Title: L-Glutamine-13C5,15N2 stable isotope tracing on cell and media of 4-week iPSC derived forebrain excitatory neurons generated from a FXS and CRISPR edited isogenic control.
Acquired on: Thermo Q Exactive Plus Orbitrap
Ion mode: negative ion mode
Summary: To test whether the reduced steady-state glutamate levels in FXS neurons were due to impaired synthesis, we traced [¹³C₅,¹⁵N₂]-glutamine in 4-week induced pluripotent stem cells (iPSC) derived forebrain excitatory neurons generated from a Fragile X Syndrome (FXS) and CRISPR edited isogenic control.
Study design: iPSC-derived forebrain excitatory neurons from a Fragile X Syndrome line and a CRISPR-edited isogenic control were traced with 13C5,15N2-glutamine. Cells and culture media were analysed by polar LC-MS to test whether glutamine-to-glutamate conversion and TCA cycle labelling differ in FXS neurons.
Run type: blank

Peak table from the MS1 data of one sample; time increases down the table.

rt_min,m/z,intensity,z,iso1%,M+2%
13.33,341.043,6.8e4,-,-,-
13.33,170.081,6.6e4,-,-,-
13.35,174.041,5.8e4,-,-,-
13.37,117.927,1.2e5,-,-,-
13.37,272.884,8.1e4,-,-,-
13.37,141.091,6.2e4,-,-,-
13.37,178.072,5.0e4,-,-,-
13.40,115.058,6.3e4,-,-,-
13.42,173.957,2.2e5,-,-,-
13.42,112.936,2.2e5,-,-,-
13.45,174.954,1.4e5,-,-,-
13.45,139.974,5.6e4,-,-,-
13.45,139.014,5.4e4,-,-,-
13.45,218.104,5.1e4,-,-,-
13.47,180.041,6.5e4,-,-,-
13.47,96.984,5.2e4,-,-,-
13.47,201.089,5.2e4,-,-,-
13.49,110.071,6.2e4,-,-,-
13.49,168.077,5.1e4,-,-,-
13.57,173.117,5.3e4,-,-,-
13.59,155.946,6.3e4,-,-,-
13.66,194.939,8.3e4,-,-,-
13.66,196.935,5.2e4,-,-,-
13.71,119.043,5.5e4,-,-,-
13.71,144.019,5.5e4,-,-,-
13.71,206.068,5.1e4,-,-,-
13.74,126.904,5.2e4,-,-,-
13.78,127.039,6.0e4,-,-,-
13.81,151.039,7.2e4,-,-,-
13.81,227.068,6.5e4,-,-,-
13.83,132.039,8.6e4,-,-,-
13.83,167.045,6.8e4,-,-,-
13.83,168.077,6.2e4,-,-,-
13.83,217.084,6.2e4,-,-,-
13.83,176.065,6.2e4,-,-,-
13.83,215.057,6.0e4,-,-,-
13.83,106.036,5.7e4,-,-,-
13.83,108.032,5.6e4,-,-,-
13.83,257.079,5.5e4,-,-,-
13.83,197.082,5.3e4,-,-,-
13.83,227.104,5.3e4,-,-,-
13.83,185.111,5.2e4,-,-,-
13.83,135.038,5.1e4,-,-,-
13.83,116.079,5.0e4,-,-,-
13.83,198.954,5.0e4,-,-,-
13.83,139.974,5.0e4,-,-,-
13.83,107.060,5.0e4,-,-,-
13.86,140.965,1.4e5,-,-,-
13.86,109.076,7.0e4,-,-,-
13.86,158.054,6.1e4,-,-,-
13.86,124.014,5.1e4,-,-,-
13.88,105.018,5.7e4,-,-,-
13.91,159.102,6.1e4,-,-,-
13.91,127.075,5.2e4,-,-,-
13.91,208.097,5.2e4,-,-,-
13.91,118.008,5.1e4,-,-,-
13.93,119.034,7.5e4,-,-,-
13.93,151.075,6.4e4,-,-,-
13.93,140.071,5.0e4,-,-,-
13.98,139.014,7.1e4,-,-,-
13.98,196.935,5.7e4,-,-,-
14.00,134.048,8.0e4,-,-,-
14.00,206.068,7.6e4,-,-,-
14.00,146.046,6.8e4,-,-,-
14.00,113.060,5.0e4,-,-,-
14.03,178.933,8.3e4,-,-,-
14.03,78.958,8.3e4,-,-,-
14.03,76.987,8.0e4,-,-,-
14.03,188.046,6.9e4,-,-,-
14.03,108.032,6.8e4,-,-,-
14.03,188.082,5.8e4,-,-,-
14.03,199.133,5.6e4,-,-,-
14.03,112.003,5.4e4,-,-,-
14.03,170.072,5.0e4,-,-,-
14.03,187.081,5.0e4,-,-,-
14.05,122.043,5.1e4,-,-,-
14.08,166.957,6.1e4,-,-,-
14.10,118.008,5.0e4,-,-,-
14.12,139.050,3.5e5,-,-,-
14.12,117.020,2.6e5,-,-,-
14.12,160.062,2.5e5,-,-,-
14.12,127.050,2.4e5,-,-,-
14.12,84.019,1.3e5,-,-,-
14.12,139.014,8.4e4,-,-,-
14.12,108.032,7.3e4,-,-,-
14.12,141.091,6.8e4,-,-,-
14.12,123.066,6.7e4,-,-,-
14.12,159.102,6.7e4,-,-,-
14.12,156.041,6.3e4,-,-,-
14.15,146.071,3.6e5,-,-,-
14.15,158.046,2.9e5,-,-,-
14.15,108.038,2.4e5,-,-,-
14.15,180.077,1.8e5,-,-,-
14.15,240.089,1.4e5,-,-,-
14.15,188.094,1.1e5,-,-,-
14.15,220.084,1.1e5,-,-,-
14.15,163.051,1.0e5,-,-,-
14.15,146.046,1.0e5,-,-,-
14.15,186.041,9.1e4,-,-,-
14.15,231.089,8.8e4,-,-,-
